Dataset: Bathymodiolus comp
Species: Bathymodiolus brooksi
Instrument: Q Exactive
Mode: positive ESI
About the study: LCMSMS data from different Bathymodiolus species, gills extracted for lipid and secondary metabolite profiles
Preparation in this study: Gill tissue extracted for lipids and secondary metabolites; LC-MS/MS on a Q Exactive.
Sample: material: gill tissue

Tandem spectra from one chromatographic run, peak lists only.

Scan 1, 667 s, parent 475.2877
m/z;relative abundance
57.071;0.43
89.060;1.00
133.086;0.62
148.060;0.58
322.754;0.61
429.284;0.73

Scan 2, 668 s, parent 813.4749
m/z;relative abundance
66.915;0.08
114.966;0.01
251.886;0.01
559.250;0.19
560.253;0.01
601.359;0.01
681.432;0.08
682.437;0.01
813.475;1.00

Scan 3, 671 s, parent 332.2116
m/z;relative abundance
98.985;0.25
176.989;0.03
210.056;0.08
228.067;0.05
259.878;0.03
260.875;0.11
268.263;0.11
269.267;0.30
270.270;1.00
271.272;0.10
286.854;0.04
303.867;0.05
304.865;0.13
332.212;0.42

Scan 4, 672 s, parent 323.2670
m/z;relative abundance
59.050;0.31
67.012;0.17
101.060;0.12
112.051;0.05
226.069;0.05
228.900;0.05
232.836;0.13
246.910;0.17
250.846;0.04
254.882;0.04
256.879;0.14
262.214;1.00
269.894;0.09
276.824;0.10
294.836;0.86
295.837;0.11
300.869;0.12
308.244;0.05

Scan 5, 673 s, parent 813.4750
m/z;relative abundance
66.953;0.08
166.144;0.01
222.081;0.01
268.946;0.01
281.151;0.01
328.208;0.01
337.693;0.01
559.254;0.20
681.431;0.09
813.475;1.00

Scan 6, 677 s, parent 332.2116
m/z;relative abundance
98.985;0.26
210.056;0.08
228.066;0.05
259.878;0.03
260.875;0.10
268.263;0.12
269.267;0.28
270.270;1.00
271.273;0.10
286.855;0.04
303.866;0.05
304.865;0.14
332.213;0.41

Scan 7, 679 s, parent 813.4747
m/z;relative abundance
63.965;0.01
113.840;0.01
356.325;0.01
427.208;0.01
559.250;0.18
560.254;0.01
681.431;0.08
726.388;0.01
813.475;1.00

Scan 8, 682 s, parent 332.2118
m/z;relative abundance
98.985;0.26
176.989;0.02
210.056;0.08
228.066;0.04
259.879;0.04
260.875;0.12
268.263;0.11
269.267;0.28
270.270;1.00
271.273;0.11
286.855;0.04
303.867;0.05
304.865;0.13
332.212;0.43

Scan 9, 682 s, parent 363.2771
m/z;relative abundance
57.071;0.03
69.070;0.02
71.086;0.03
95.086;0.02
253.074;0.03
261.945;0.02
266.248;0.75
266.275;0.03
267.251;0.06
279.055;0.03
297.064;0.21
302.224;1.00
303.229;0.08
317.144;0.03
336.803;0.08

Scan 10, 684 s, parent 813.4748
m/z;relative abundance
94.075;0.01
326.707;0.01
559.250;0.25
681.432;0.10
813.475;1.00

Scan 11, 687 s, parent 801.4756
m/z;relative abundance
63.077;0.02
77.891;0.02
237.159;0.03
411.052;0.03
559.249;0.19
669.429;0.04
801.475;1.00

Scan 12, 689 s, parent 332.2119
m/z;relative abundance
98.985;0.28
176.989;0.02
210.056;0.08
228.067;0.06
242.863;0.03
259.878;0.04
260.875;0.14
268.263;0.11
269.267;0.30
270.270;1.00
271.272;0.10
286.854;0.04
303.867;0.06
304.865;0.15
332.212;0.46

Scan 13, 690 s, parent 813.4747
m/z;relative abundance
66.994;0.07
66.997;0.06
111.104;0.02
559.251;0.16
565.499;0.02
654.550;0.02
681.432;0.08
813.475;1.00

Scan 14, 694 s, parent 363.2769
m/z;relative abundance
57.071;0.02
59.050;0.03
89.060;0.03
109.101;0.03
253.075;0.06
266.248;0.70
267.252;0.06
279.054;0.06
297.064;0.20
302.224;1.00
303.228;0.07
336.804;0.07

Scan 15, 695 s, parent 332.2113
m/z;relative abundance
98.985;0.32
176.989;0.03
210.056;0.09
228.066;0.05
259.878;0.04
260.875;0.13
268.263;0.12
269.267;0.30
270.270;1.00
271.272;0.10
286.854;0.04
303.868;0.05
304.865;0.15
332.212;0.47

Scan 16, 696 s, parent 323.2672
m/z;relative abundance
59.050;0.29
71.086;0.04
101.060;0.09
112.051;0.05
226.069;0.12
228.899;0.04
232.834;0.17
246.910;0.15
250.846;0.10
254.883;0.08
256.879;0.12
262.214;0.86
269.893;0.12
276.825;0.10
294.836;1.00
295.837;0.12
298.873;0.15
300.868;0.15

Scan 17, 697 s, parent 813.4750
m/z;relative abundance
87.899;0.02
435.341;0.02
449.707;0.03
501.115;0.03
559.252;0.17
681.429;0.04
801.864;0.03
813.474;1.00

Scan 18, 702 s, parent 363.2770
m/z;relative abundance
57.071;0.02
59.050;0.06
71.086;0.02
81.071;0.02
90.977;0.02
98.985;0.02
141.152;0.02
253.075;0.03
266.248;0.66
267.252;0.08
279.054;0.08
297.064;0.22
302.224;1.00
303.228;0.10
319.158;0.02
336.803;0.11
337.803;0.02
348.858;0.02

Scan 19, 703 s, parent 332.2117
m/z;relative abundance
98.985;0.28
176.989;0.02
210.056;0.09
228.067;0.05
240.268;0.02
259.877;0.04
260.875;0.12
268.263;0.12
269.267;0.31
270.270;1.00
271.272;0.10
286.855;0.04
303.867;0.05
304.865;0.15
332.212;0.51

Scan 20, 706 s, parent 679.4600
m/z;relative abundance
79.899;0.01
84.082;0.01
98.907;0.01
219.875;0.01
230.216;0.01
350.991;0.02
461.540;0.01
639.372;0.01
679.460;1.00

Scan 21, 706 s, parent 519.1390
m/z;relative abundance
57.070;0.02
73.048;0.03
91.058;0.27
121.954;0.02
127.905;0.02
149.045;0.13
167.055;0.43
184.075;0.03
225.042;0.03
239.095;0.13
281.051;0.13
299.062;1.00
300.063;0.12
344.976;0.27
359.029;0.17
415.035;0.05
459.293;0.02

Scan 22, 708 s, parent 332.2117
m/z;relative abundance
98.985;0.30
176.989;0.03
210.056;0.09
228.067;0.05
259.878;0.05
260.875;0.14
268.263;0.12
269.267;0.28
270.270;1.00
271.272;0.10
286.854;0.04
303.866;0.06
304.864;0.18
332.212;0.51

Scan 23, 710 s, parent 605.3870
m/z;relative abundance
66.744;0.22
80.683;0.02
96.657;0.03
200.137;0.02
462.207;0.02
605.388;1.00

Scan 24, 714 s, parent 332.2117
m/z;relative abundance
98.985;0.30
176.989;0.03
210.056;0.10
228.067;0.05
240.269;0.02
259.878;0.05
260.875;0.14
268.263;0.12
269.267;0.27
270.270;1.00
271.273;0.09
286.854;0.06
303.868;0.06
304.864;0.19
332.212;0.52

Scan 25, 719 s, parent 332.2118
m/z;relative abundance
67.067;0.03
91.055;0.02
98.985;0.32
176.990;0.03
210.056;0.10
228.067;0.06
240.269;0.03
242.864;0.02
259.879;0.05
260.875;0.18
268.263;0.12
269.267;0.28
270.270;1.00
271.273;0.10
286.854;0.05
303.868;0.06
304.864;0.17
332.212;0.55

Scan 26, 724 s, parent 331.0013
m/z;relative abundance
98.985;0.17
258.877;0.04
268.263;0.16
269.267;1.00
270.270;0.11
302.867;0.04

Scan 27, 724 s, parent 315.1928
m/z;relative abundance
57.071;0.03
90.977;0.05
172.943;0.05
174.939;0.05
176.868;0.07
238.868;0.14
254.212;0.37
254.248;0.32
256.879;1.00
257.880;0.17
258.877;0.05
269.029;0.03
269.267;0.18
282.858;0.24
283.860;0.04
300.868;0.94
301.870;0.15
302.866;0.09

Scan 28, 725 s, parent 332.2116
m/z;relative abundance
91.055;0.02
98.985;0.33
176.988;0.03
210.056;0.09
228.067;0.06
240.269;0.03
259.878;0.05
260.875;0.15
268.263;0.12
269.267;0.30
270.270;1.00
271.273;0.11
286.854;0.05
303.867;0.07
304.865;0.19
332.212;0.53

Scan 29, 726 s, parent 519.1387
m/z;relative abundance
73.047;0.04
80.051;0.03
89.060;0.03
91.058;0.31
109.864;0.03
111.960;0.03
149.045;0.13
167.055;0.42
184.074;0.06
223.064;0.03
239.095;0.05
281.051;0.12
299.061;1.00
300.062;0.04
344.977;0.26
359.029;0.11
367.353;0.03
415.027;0.03

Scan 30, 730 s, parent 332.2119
m/z;relative abundance
91.055;0.03
98.985;0.36
176.989;0.03
210.056;0.09
228.067;0.05
240.269;0.03
242.865;0.02
259.878;0.06
260.875;0.16
268.263;0.11
269.267;0.29
270.270;1.00
271.273;0.10
285.857;0.02
286.853;0.05
303.867;0.05
304.865;0.19
332.212;0.56

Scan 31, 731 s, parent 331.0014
m/z;relative abundance
98.985;0.19
258.877;0.03
268.263;0.16
269.267;1.00
270.270;0.10
302.867;0.04

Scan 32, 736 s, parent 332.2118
m/z;relative abundance
66.997;0.02
91.055;0.02
98.985;0.30
176.989;0.03
210.056;0.08
228.067;0.05
240.269;0.03
258.876;0.03
259.878;0.05
260.875;0.16
268.263;0.11
269.266;0.28
270.270;1.00
271.273;0.11
286.853;0.06
303.867;0.07
304.865;0.18
332.212;0.57

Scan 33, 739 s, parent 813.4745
m/z;relative abundance
103.950;0.02
107.972;0.02
186.813;0.02
559.255;0.07
681.436;0.06
813.475;1.00

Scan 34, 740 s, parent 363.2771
m/z;relative abundance
57.071;0.03
89.060;0.03
253.074;0.03
256.879;0.02
266.248;0.74
267.252;0.03
270.877;0.04
271.085;0.03
272.874;0.03
279.054;0.04
297.064;0.22
302.224;1.00
303.228;0.09
336.804;0.09

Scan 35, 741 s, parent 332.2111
m/z;relative abundance
91.055;0.03
98.985;0.35
176.989;0.03
210.056;0.10
228.067;0.06
240.268;0.03
242.863;0.02
259.878;0.05
260.875;0.20
268.263;0.12
269.267;0.29
270.270;1.00
271.272;0.10
285.856;0.02
286.854;0.06
303.867;0.08
304.865;0.22
332.212;0.58

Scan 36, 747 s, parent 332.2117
m/z;relative abundance
91.055;0.04
98.985;0.39
176.990;0.04
210.056;0.10
228.067;0.06
240.269;0.04
242.864;0.04
258.878;0.02
259.878;0.06
260.875;0.18
268.264;0.13
269.267;0.27
270.270;1.00
271.273;0.10
286.854;0.07
303.868;0.08
304.865;0.22
332.212;0.63

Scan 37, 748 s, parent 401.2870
m/z;relative abundance
57.071;0.01
69.070;0.01
74.097;0.01
81.070;0.01
111.117;0.01
127.032;0.02
149.059;0.01
181.086;0.03
219.175;0.03
239.854;0.01
291.869;0.01
299.201;0.01
301.125;0.02
355.165;0.01
355.213;0.01
357.140;0.14
358.143;0.02
401.288;1.00

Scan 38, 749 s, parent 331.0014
m/z;relative abundance
98.985;0.21
258.877;0.04
268.263;0.15
269.267;1.00
270.270;0.11
302.867;0.05

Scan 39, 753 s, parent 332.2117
m/z;relative abundance
91.055;0.03
98.985;0.34
176.989;0.04
210.056;0.11
228.066;0.07
240.269;0.03
242.864;0.03
259.878;0.05
260.875;0.17
268.264;0.10
269.267;0.27
270.270;1.00
271.273;0.10
286.853;0.06
303.867;0.07
304.865;0.21
332.212;0.61

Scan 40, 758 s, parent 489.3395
m/z;relative abundance
67.089;0.02
72.921;0.03
150.091;0.05
184.074;0.04
264.039;0.06
362.780;0.05
489.344;1.00

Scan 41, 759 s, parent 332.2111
m/z;relative abundance
91.055;0.03
98.985;0.39
176.989;0.03
210.056;0.11
228.067;0.06
240.268;0.04
242.864;0.02
258.877;0.02
259.877;0.05
260.875;0.18
268.263;0.13
269.267;0.26
270.270;1.00
271.272;0.10
286.854;0.06
303.867;0.07
304.864;0.20
332.212;0.62

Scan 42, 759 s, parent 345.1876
m/z;relative abundance
59.061;0.04
89.060;0.02
229.104;0.03
255.157;0.07
266.248;0.09
273.166;0.04
276.869;0.03
283.246;0.10
283.282;0.03
284.258;0.98
285.262;0.06
287.147;0.03
345.188;1.00

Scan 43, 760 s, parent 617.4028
m/z;relative abundance
51.977;0.02
53.068;0.02
57.034;0.03
59.050;0.42
62.062;0.02
66.040;0.02
87.045;0.02
89.060;0.02
117.091;0.14
133.085;0.02
234.205;0.02
289.870;0.02
395.481;0.02
425.792;0.02
506.662;0.02
617.402;1.00

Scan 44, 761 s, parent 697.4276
m/z;relative abundance
57.010;0.03
64.929;0.03
150.132;0.03
232.287;0.04
327.342;0.03
433.220;0.05
529.364;1.00
530.369;0.13
557.397;0.35
612.398;0.22
626.426;0.04
654.416;0.08
669.432;0.74
670.432;0.05
674.739;0.04
697.436;0.07

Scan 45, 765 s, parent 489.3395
m/z;relative abundance
97.101;0.02
184.075;0.03
264.041;0.05
336.805;0.04
351.234;0.02
353.171;0.03
357.779;0.02
362.782;0.03
383.180;0.03
420.089;0.02
489.344;1.00

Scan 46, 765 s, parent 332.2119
m/z;relative abundance
91.055;0.03
98.985;0.36
176.989;0.03
210.056;0.10
228.066;0.06
240.268;0.04
242.865;0.03
258.877;0.02
259.878;0.06
260.875;0.18
268.263;0.12
269.267;0.28
270.270;1.00
271.272;0.09
286.853;0.06
303.867;0.07
304.864;0.21
332.212;0.72

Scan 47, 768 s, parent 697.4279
m/z;relative abundance
169.071;0.03
180.088;0.04
236.127;0.03
321.183;0.02
433.219;0.03
490.351;0.03
529.364;1.00
530.366;0.15
555.379;0.03
557.395;0.36
558.399;0.04
612.399;0.15
626.425;0.07
651.425;0.02
654.423;0.03
669.433;0.79
670.434;0.11
697.427;0.08

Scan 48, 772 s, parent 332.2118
m/z;relative abundance
91.055;0.04
98.985;0.38
176.989;0.04
210.056;0.11
228.067;0.07
240.269;0.04
258.877;0.03
259.878;0.05
260.875;0.20
268.263;0.12
269.267;0.27
270.270;1.00
271.272;0.09
285.857;0.02
286.854;0.06
303.867;0.08
304.865;0.21
332.212;0.66

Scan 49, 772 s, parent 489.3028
m/z;relative abundance
86.096;0.01
96.993;0.01
99.922;0.02
150.092;0.01
184.074;0.02
264.042;0.03
325.847;0.01
336.804;0.02
353.173;0.02
362.785;0.03
405.340;0.02
489.303;1.00

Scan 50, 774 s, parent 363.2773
m/z;relative abundance
59.050;0.04
69.071;0.03
87.044;0.02
89.060;0.04
253.074;0.08
266.248;0.78
267.252;0.04
270.876;0.03
271.087;0.04
272.874;0.08
279.054;0.02
285.947;0.03
297.064;0.18
301.868;0.02
302.224;1.00
303.228;0.09
336.801;0.14
348.854;0.02

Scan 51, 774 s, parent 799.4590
m/z;relative abundance
59.056;0.02
324.040;0.02
516.990;0.02
667.418;0.08
799.459;1.00

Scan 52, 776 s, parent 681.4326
m/z;relative abundance
93.105;0.01
96.088;0.01
103.121;0.01
290.119;0.01
355.785;0.01
427.208;0.02
626.673;0.01
681.433;1.00

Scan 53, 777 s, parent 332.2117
m/z;relative abundance
91.055;0.05
98.985;0.38
176.989;0.04
210.056;0.11
228.067;0.08
240.269;0.05
259.878;0.06
260.875;0.19
268.263;0.12
269.267;0.27
270.270;1.00
271.273;0.10
285.857;0.03
286.853;0.05
303.867;0.08
304.865;0.23
322.839;0.03
332.212;0.73

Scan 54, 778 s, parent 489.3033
m/z;relative abundance
70.896;0.01
73.055;0.02
74.090;0.01
184.073;0.03
259.951;0.02
264.040;0.02
303.162;0.02
362.786;0.05
439.890;0.02
489.302;1.00

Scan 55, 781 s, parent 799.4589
m/z;relative abundance
114.049;0.02
134.157;0.02
148.172;0.02
256.197;0.03
300.898;0.03
449.053;0.03
472.201;0.03
525.727;0.03
667.411;0.04
799.461;1.00

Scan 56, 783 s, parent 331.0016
m/z;relative abundance
98.985;0.22
258.877;0.05
268.263;0.15
269.267;1.00
270.270;0.11
302.867;0.05

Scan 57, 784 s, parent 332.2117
m/z;relative abundance
91.055;0.04
98.985;0.41
176.989;0.04
210.056;0.10
228.066;0.06
240.269;0.05
242.864;0.03
259.878;0.05
260.875;0.19
268.263;0.13
269.267;0.27
270.270;1.00
271.273;0.09
285.857;0.03
286.854;0.07
303.867;0.08
304.864;0.22
332.212;0.68

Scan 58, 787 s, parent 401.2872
m/z;relative abundance
57.071;0.01
71.086;0.01
111.118;0.01
114.091;0.01
127.032;0.01
168.077;0.01
181.086;0.03
219.174;0.03
298.949;0.01
301.126;0.02
302.131;0.01
310.690;0.01
350.361;0.01
355.210;0.01
357.140;0.17
358.141;0.01
370.740;0.01
401.287;1.00

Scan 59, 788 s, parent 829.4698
m/z;relative abundance
165.215;0.04
223.282;0.03
224.115;0.06
240.269;0.03
246.889;0.03
422.165;0.03
425.433;0.04
454.310;0.03
549.589;0.03
697.429;0.14
753.627;0.04
829.471;1.00

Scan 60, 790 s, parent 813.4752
m/z;relative abundance
84.011;0.01
84.909;0.01
89.965;0.01
243.795;0.01
347.134;0.01
442.935;0.01
492.257;0.01
519.699;0.01
584.332;0.01
681.433;0.10
682.427;0.01
792.632;0.01
813.475;1.00

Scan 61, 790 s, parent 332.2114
m/z;relative abundance
91.055;0.04
98.985;0.39
176.989;0.04
210.056;0.12
228.067;0.06
240.269;0.04
242.865;0.03
259.877;0.06
260.875;0.20
268.263;0.13
269.267;0.27
270.270;1.00
271.273;0.11
285.857;0.03
286.855;0.06
303.868;0.08
304.865;0.21
332.212;0.76

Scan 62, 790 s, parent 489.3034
m/z;relative abundance
53.047;0.01
184.074;0.02
264.040;0.02
362.784;0.04
371.908;0.02
489.302;1.00

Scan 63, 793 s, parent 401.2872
m/z;relative abundance
57.071;0.01
74.097;0.01
114.091;0.01
127.032;0.01
149.060;0.01
168.076;0.01
176.825;0.01
181.086;0.05
219.175;0.04
274.952;0.01
301.126;0.02
304.950;0.01
357.140;0.18
358.144;0.03
401.287;1.00

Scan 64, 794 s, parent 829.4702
m/z;relative abundance
154.906;0.03
163.061;0.02
529.110;0.02
589.883;0.02
697.427;0.12
698.422;0.02
829.471;1.00

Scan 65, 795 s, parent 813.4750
m/z;relative abundance
111.848;0.02
499.429;0.02
681.433;0.10
813.474;1.00

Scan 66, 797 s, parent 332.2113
m/z;relative abundance
91.055;0.06
98.985;0.47
176.989;0.04
210.056;0.11
228.067;0.06
240.269;0.05
242.864;0.03
258.877;0.02
259.879;0.07
260.875;0.20
268.263;0.13
269.267;0.30
270.270;1.00
271.272;0.09
286.854;0.07
303.867;0.08
304.864;0.23
332.212;0.79

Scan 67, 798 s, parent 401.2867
m/z;relative abundance
57.071;0.01
69.071;0.01
71.086;0.01
74.097;0.01
95.086;0.01
114.092;0.01
127.032;0.01
161.797;0.01
168.077;0.02
181.085;0.04
183.958;0.01
219.174;0.04
301.126;0.03
355.210;0.01
357.140;0.18
358.145;0.02
401.288;1.00

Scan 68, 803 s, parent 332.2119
m/z;relative abundance
91.055;0.06
98.985;0.42
176.989;0.04
210.056;0.11
228.067;0.06
240.268;0.06
242.864;0.04
258.876;0.02
259.879;0.06
260.875;0.21
268.263;0.12
269.267;0.29
270.270;1.00
271.273;0.09
286.855;0.07
303.868;0.08
304.865;0.23
332.212;0.84

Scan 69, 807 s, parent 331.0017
m/z;relative abundance
98.985;0.22
258.877;0.04
268.263;0.15
269.267;1.00
270.270;0.11
302.867;0.05

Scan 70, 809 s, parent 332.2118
m/z;relative abundance
91.054;0.06
98.985;0.43
100.989;0.02
176.989;0.03
210.056;0.12
228.066;0.07
240.268;0.05
242.863;0.03
259.878;0.07
260.875;0.24
268.263;0.13
269.267;0.29
270.270;1.00
271.272;0.09
286.854;0.08
303.867;0.10
304.865;0.25
332.212;0.81

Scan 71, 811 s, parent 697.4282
m/z;relative abundance
125.982;0.04
291.074;0.05
408.954;0.05
529.363;1.00
530.370;0.06
557.393;0.30
612.399;0.08
669.431;0.85
670.440;0.07
697.431;0.05

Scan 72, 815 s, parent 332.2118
m/z;relative abundance
66.996;0.04
91.055;0.07
98.985;0.51
176.989;0.05
210.056;0.12
228.067;0.07
240.269;0.07
242.864;0.03
259.878;0.06
260.875;0.25
268.263;0.13
269.267;0.28
270.270;1.00
271.273;0.11
286.854;0.08
303.867;0.10
304.865;0.27
332.212;0.85

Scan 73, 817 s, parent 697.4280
m/z;relative abundance
67.013;0.15
169.072;0.03
180.088;0.02
236.128;0.02
529.364;1.00
530.374;0.13
555.375;0.03
557.394;0.28
558.397;0.03
574.421;0.03
612.399;0.18
626.420;0.04
654.427;0.02
669.432;0.72
670.434;0.09
697.429;0.08

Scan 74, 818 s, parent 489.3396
m/z;relative abundance
66.998;0.02
89.060;0.02
222.050;0.02
260.980;0.02
264.039;0.03
278.989;0.03
284.258;0.04
348.170;0.05
353.172;0.04
362.782;0.03
383.180;0.03
418.997;0.02
427.207;0.03
431.183;0.02
471.177;0.13
483.447;0.02
489.344;1.00
